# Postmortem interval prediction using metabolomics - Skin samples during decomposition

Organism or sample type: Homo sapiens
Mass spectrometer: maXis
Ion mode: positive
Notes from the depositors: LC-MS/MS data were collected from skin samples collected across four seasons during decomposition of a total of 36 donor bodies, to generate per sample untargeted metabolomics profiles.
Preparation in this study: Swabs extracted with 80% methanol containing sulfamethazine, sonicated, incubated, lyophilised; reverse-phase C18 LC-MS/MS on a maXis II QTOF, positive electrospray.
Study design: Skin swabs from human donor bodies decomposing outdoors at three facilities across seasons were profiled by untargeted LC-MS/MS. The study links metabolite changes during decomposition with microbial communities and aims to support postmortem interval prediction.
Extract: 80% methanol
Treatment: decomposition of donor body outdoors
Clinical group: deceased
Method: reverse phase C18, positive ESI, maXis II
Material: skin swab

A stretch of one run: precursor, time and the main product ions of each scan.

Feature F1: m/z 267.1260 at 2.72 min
m/z (Th): 249.1032 250.1131 209.1039 211.1108 207.0919 161.0975 187.0561 191.0587 231.1051 165.1236
RelativeIntensity: 100 52 28 24 22 21 21 21 20 20

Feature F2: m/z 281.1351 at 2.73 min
m/z (Th): 281.1360 221.0913 265.1463 249.0198 263.1473 225.1191 247.2351 149.1262 188.0896 229.0824
RelativeIntensity: 100 51 31 21 20 19 17 16 16 16

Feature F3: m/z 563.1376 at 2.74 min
m/z (Th): 563.1373 337.1001 251.1260 181.0483 365.0140 183.0409 338.1020 365.0854 365.1334 293.1509
RelativeIntensity: 100 39 28 21 20 18 16 16 16 16

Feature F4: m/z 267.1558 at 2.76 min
m/z (Th): 267.1534 257.0569 265.1649 233.1188 242.8275 187.1121 251.1615 265.1031
RelativeIntensity: 100 7 7 6 5 5 2 2

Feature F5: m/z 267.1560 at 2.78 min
m/z (Th): 267.1553 172.0633 179.0871 99.0470 213.1193 178.0729 249.0746 265.1047 249.1323 251.1785
RelativeIntensity: 100 4 4 4 3 3 3 2 1 1

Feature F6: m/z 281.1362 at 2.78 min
m/z (Th): 281.1363 246.0709 205.0423 167.0790 279.1218 165.1492 229.1155 149.1288 214.1352 127.1107
RelativeIntensity: 100 9 8 8 8 8 8 7 7 7

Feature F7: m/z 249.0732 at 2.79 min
m/z (Th): 249.0749 233.1110
RelativeIntensity: 100 11

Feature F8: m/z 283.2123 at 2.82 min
m/z (Th): 283.2140 112.0882 183.1016 93.0556 207.1119 265.1519 121.0960 273.3141 129.0917 135.0773
RelativeIntensity: 100 43 6 5 5 5 5 5 5 4

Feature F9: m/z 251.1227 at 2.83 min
m/z (Th): 251.1210 191.1095 223.0428 215.1458 228.0412 211.0640 233.0880
RelativeIntensity: 100 17 14 12 12 10 7

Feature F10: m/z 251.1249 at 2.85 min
m/z (Th): 251.1221 233.1251 217.1268 215.1444 117.0886 133.1024 188.0728 205.1271 166.1337 235.7306
RelativeIntensity: 100 23 22 19 14 14 14 11 11 8

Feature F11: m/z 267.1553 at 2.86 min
m/z (Th): 267.1524 249.1114 250.1098 265.1370 187.0739 189.0915 127.0816 207.1042 213.1154 219.0984
RelativeIntensity: 100 64 21 17 14 13 12 11 8 8

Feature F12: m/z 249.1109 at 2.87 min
m/z (Th): 249.1084 99.0767 204.0817 159.0846 187.0716 167.0747 205.0360 145.0437 184.0499 243.0086
RelativeIntensity: 100 17 16 16 16 16 14 14 12 11

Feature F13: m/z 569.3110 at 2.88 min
m/z (Th): 249.1073 569.3057 250.1106 251.1249 221.0506 181.0529 217.0798 267.1156 269.0107 189.0762
RelativeIntensity: 100 76 20 20 15 13 13 13 12 12

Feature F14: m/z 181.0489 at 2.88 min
m/z (Th): 181.0467 110.0299 135.0610 171.0675
RelativeIntensity: 100 12 6 6

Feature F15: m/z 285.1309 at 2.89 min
m/z (Th): 285.1269 211.1302 167.0339 283.2009 268.1566 112.0873 266.1414 129.0923 249.1960 265.1066
RelativeIntensity: 100 24 20 20 17 16 16 14 14 14

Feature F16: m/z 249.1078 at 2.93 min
m/z (Th): 249.1052 135.0835 117.0931 169.0897 233.1191 215.0298 209.0738 171.1738 215.2266 161.7991
RelativeIntensity: 100 21 18 17 15 13 11 9 6 6

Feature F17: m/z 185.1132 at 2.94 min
m/z (Th): 109.0326 139.1100 167.1070
RelativeIntensity: 100 96 92

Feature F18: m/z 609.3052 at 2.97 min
m/z (Th): 267.1558 365.1331 268.1599 366.1382 367.1619
RelativeIntensity: 100 16 14 5 4

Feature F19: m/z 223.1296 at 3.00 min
m/z (Th): 223.1260 105.0184 207.1418 165.1190 111.0592 207.1090 205.1125 147.0864 105.0338 162.0009
RelativeIntensity: 100 13 11 10 9 9 9 8 8 7

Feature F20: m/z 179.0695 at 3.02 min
m/z (Th): 179.0672 161.0619 162.0539 164.0449 91.0578 129.0301 137.0539 147.0467 105.0735 145.1597
RelativeIntensity: 100 32 12 12 11 9 8 7 5 4

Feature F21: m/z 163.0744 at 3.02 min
m/z (Th): 163.0709 105.0193 105.0368 106.0382 91.0544 122.1020 135.0495
RelativeIntensity: 100 40 38 25 18 15 15

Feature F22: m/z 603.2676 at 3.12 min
m/z (Th): 365.1342 415.1614 366.1416 395.2023 263.0655 337.1082 255.0842 261.1209 211.1697 367.1306
RelativeIntensity: 100 85 58 49 47 46 34 28 24 24

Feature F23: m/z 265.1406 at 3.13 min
m/z (Th): 265.1385 263.1243 249.1417 205.0787 249.1080 168.1219 217.0857 105.0389 190.0642 173.0602
RelativeIntensity: 100 4 3 3 2 2 1 1 1 1

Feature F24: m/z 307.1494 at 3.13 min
m/z (Th): 307.1481 289.1357 149.1006 305.1377 222.1230 95.0807 269.1056 131.0783 271.1214 271.1795
RelativeIntensity: 100 7 7 7 6 5 4 4 4 4

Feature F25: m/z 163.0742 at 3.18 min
m/z (Th): 163.0749 105.0362
RelativeIntensity: 100 61

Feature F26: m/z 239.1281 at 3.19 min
m/z (Th): 163.0750 239.1315 163.0466 105.0346 177.0921 95.0509 223.1673 125.0853 112.0767 205.0715
RelativeIntensity: 100 67 60 45 23 21 21 18 17 17

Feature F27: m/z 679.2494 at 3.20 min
m/z (Th): 365.1339 337.1062 366.1405 338.1050
RelativeIntensity: 100 63 24 10

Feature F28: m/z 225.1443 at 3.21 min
m/z (Th): 225.1412 207.1287 95.0828 93.0676 121.1055 183.1009 209.1002 207.1616 137.0729 207.0916
RelativeIntensity: 100 16 16 14 12 11 10 10 9 9

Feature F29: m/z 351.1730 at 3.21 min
m/z (Th): 351.1708 349.1942 349.1611 211.0845 149.0906 107.0391 261.0225 333.2059 262.1320 165.0930
RelativeIntensity: 100 21 19 17 15 14 13 13 12 11

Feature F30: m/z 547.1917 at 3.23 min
m/z (Th): 337.1068 338.1024 233.0772 335.1844 339.1018 336.9946 234.0800
RelativeIntensity: 100 25 11 6 5 5 4

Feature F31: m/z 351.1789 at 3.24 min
m/z (Th): 349.1686 146.0608 335.1741 233.0729 149.0557 133.0323 267.1423 173.0893 198.1080 241.0644
RelativeIntensity: 100 62 61 58 54 47 46 45 42 38

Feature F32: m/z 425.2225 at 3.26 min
m/z (Th): 149.0603 150.0614 211.0980 151.0647 213.1062 212.0965 106.0367 105.0337 213.0762 211.0513
RelativeIntensity: 100 68 58 53 37 35 20 16 9 7

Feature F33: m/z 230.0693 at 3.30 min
m/z (Th): 105.0348 215.0269 150.0600 225.0651 149.0552 207.0491 160.9623 197.0172 196.9595 202.1308
RelativeIntensity: 100 56 44 24 23 23 23 22 22 21

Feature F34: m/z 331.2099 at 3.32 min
m/z (Th): 331.2106 149.0598 329.1978 105.0315 297.1471 81.0727 130.0728 217.0577 239.1314 135.0666
RelativeIntensity: 100 93 18 16 13 9 9 9 9 8

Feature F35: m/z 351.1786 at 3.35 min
m/z (Th): 351.1744 333.2050 233.0796 349.1793 349.1467 105.0420 267.0456 241.0860 171.0887 251.1280
RelativeIntensity: 100 28 20 20 15 14 13 12 11 11

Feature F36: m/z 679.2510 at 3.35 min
m/z (Th): 365.1345 337.1039 366.1398 338.1023 367.2138 337.0107 366.0877 335.1828 367.1600 365.0465
RelativeIntensity: 100 45 27 18 10 6 6 5 5 5

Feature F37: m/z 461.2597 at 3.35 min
m/z (Th): 133.0850 233.0748 251.1633 133.0505 251.1358 261.1068 234.0803 262.1161 89.0637 177.1067
RelativeIntensity: 100 74 57 55 43 34 32 25 24 23

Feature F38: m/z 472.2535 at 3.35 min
m/z (Th): 261.1099 233.0782 262.1160 234.0775 261.0558 362.1861 265.1247 260.0933 265.0641 166.0211
RelativeIntensity: 100 85 26 25 18 16 15 13 13 12

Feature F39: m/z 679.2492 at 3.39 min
m/z (Th): 365.1327 337.1028 338.1097 366.1355 321.0836 365.1912 115.0568 261.1379 367.2037 367.1477
RelativeIntensity: 100 57 24 23 8 6 6 6 6 5

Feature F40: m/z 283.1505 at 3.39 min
m/z (Th): 283.1486 247.1412 265.1256 105.0287 223.1280 97.0668 225.0853 266.1343 219.0876 139.1046
RelativeIntensity: 100 70 39 33 26 21 21 21 19 19

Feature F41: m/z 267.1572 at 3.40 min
m/z (Th): 161.0628 265.1214 231.1043 175.1091 163.0661 97.0966 105.0379 173.0470 106.0432 185.1171
RelativeIntensity: 100 92 79 74 73 71 66 66 62 59

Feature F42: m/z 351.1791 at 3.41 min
m/z (Th): 351.1785 235.0876 349.1560 307.1443 333.2062 105.0270 155.0338 293.1568 267.0287 173.0551
RelativeIntensity: 100 20 18 15 15 12 11 11 9 8

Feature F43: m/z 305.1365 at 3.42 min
m/z (Th): 245.1069 93.0747 149.0598 263.1031 113.0984 170.0282 267.1885 301.0631 169.0909 193.1131
RelativeIntensity: 100 97 91 91 89 89 84 78 69 66

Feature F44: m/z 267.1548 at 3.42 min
m/z (Th): 267.1560 249.1477 155.1057 265.1545 265.1363 125.0449 165.0620 105.0312 226.0860 160.9974
RelativeIntensity: 100 11 8 8 7 6 6 6 5 4

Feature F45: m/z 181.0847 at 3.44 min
m/z (Th): 105.0350 181.0824 123.0345 111.0798 163.0730 114.9740 105.0083 169.0202 109.0699
RelativeIntensity: 100 89 54 25 21 18 10 9 4

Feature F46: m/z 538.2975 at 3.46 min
m/z (Th): 538.2958 337.1050 325.1306 233.0732 177.1183 133.0866 178.1177 210.1198 325.2012 349.1891
RelativeIntensity: 100 48 29 26 24 23 22 18 18 17

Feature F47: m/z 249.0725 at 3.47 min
m/z (Th): 249.0734 129.0328 129.0650 130.0401 109.1021 129.0480 178.1468 147.0438 247.0480
RelativeIntensity: 100 39 36 36 34 28 26 24 22

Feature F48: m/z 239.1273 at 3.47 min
m/z (Th): 163.0760 97.0939 133.0596 105.0356 164.0667 106.0332 163.0235 205.1597 205.1259 221.0563
RelativeIntensity: 100 20 18 17 14 13 12 12 11 11

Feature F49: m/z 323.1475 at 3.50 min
m/z (Th): 179.1419 107.0775 197.1292 287.1628 209.1195 183.1400 193.1536 288.1971 295.0638 127.0736
RelativeIntensity: 100 97 92 92 89 87 85 82 79 77

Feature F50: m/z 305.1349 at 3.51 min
m/z (Th): 305.1342 303.1464 261.1222 263.1160 289.1131 261.1009 233.0747 259.0700 226.1475 241.0621
RelativeIntensity: 100 16 14 13 13 13 12 12 11 11

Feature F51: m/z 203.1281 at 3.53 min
m/z (Th): 203.1307 121.0852 95.0900 112.9855 139.1077 116.9570 185.1165 150.0926 187.1264 198.0146
RelativeIntensity: 100 40 29 25 24 21 20 17 14 14

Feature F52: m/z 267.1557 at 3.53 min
m/z (Th): 267.1533 123.0808 217.1122 85.0474 154.9901 249.1531 197.1205 225.0536 209.1099 245.0235
RelativeIntensity: 100 18 18 16 14 11 11 11 10 8

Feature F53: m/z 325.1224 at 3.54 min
m/z (Th): 117.0902 223.0963 325.1212 93.0632 265.0995 109.0631 229.0772 254.1097 309.2066 323.1443
RelativeIntensity: 100 89 83 57 56 51 48 46 46 45

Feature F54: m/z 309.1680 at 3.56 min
m/z (Th): 309.1675 189.1318 273.1386 169.0938 275.1064 223.1650 259.0809 225.1101 285.0343 98.0686
RelativeIntensity: 100 17 15 12 12 11 11 10 10 10

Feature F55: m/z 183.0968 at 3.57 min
m/z (Th): 183.0993 125.0631 159.9641 114.9671 136.9291
RelativeIntensity: 100 27 19 9 5

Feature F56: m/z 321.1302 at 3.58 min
m/z (Th): 321.1322 267.1404 225.0463 276.0774 319.1335 187.1029 201.1257 149.0426 274.1796 175.0229
RelativeIntensity: 100 5 4 4 4 4 4 4 4 4

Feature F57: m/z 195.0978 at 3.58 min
m/z (Th): 195.0948 179.0884 167.0748
RelativeIntensity: 100 21 19

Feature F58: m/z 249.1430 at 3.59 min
m/z (Th): 249.1418 93.0745 232.0820 232.1145 207.1538 95.0851 161.0240 213.1765 161.1006 231.1394
RelativeIntensity: 100 27 26 24 18 17 17 16 16 12

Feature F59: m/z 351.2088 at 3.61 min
m/z (Th): 351.2109 349.1958 245.1203 349.1504 334.2200 349.1084 277.0465 113.0883 213.1380 153.0936
RelativeIntensity: 100 97 65 44 22 19 18 17 15 15

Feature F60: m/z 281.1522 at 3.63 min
m/z (Th): 211.0755 265.1284 195.0781 95.0433 181.0670 197.0589 215.0285 264.2002 137.1384 221.1168
RelativeIntensity: 100 32 29 28 27 27 25 24 23 23
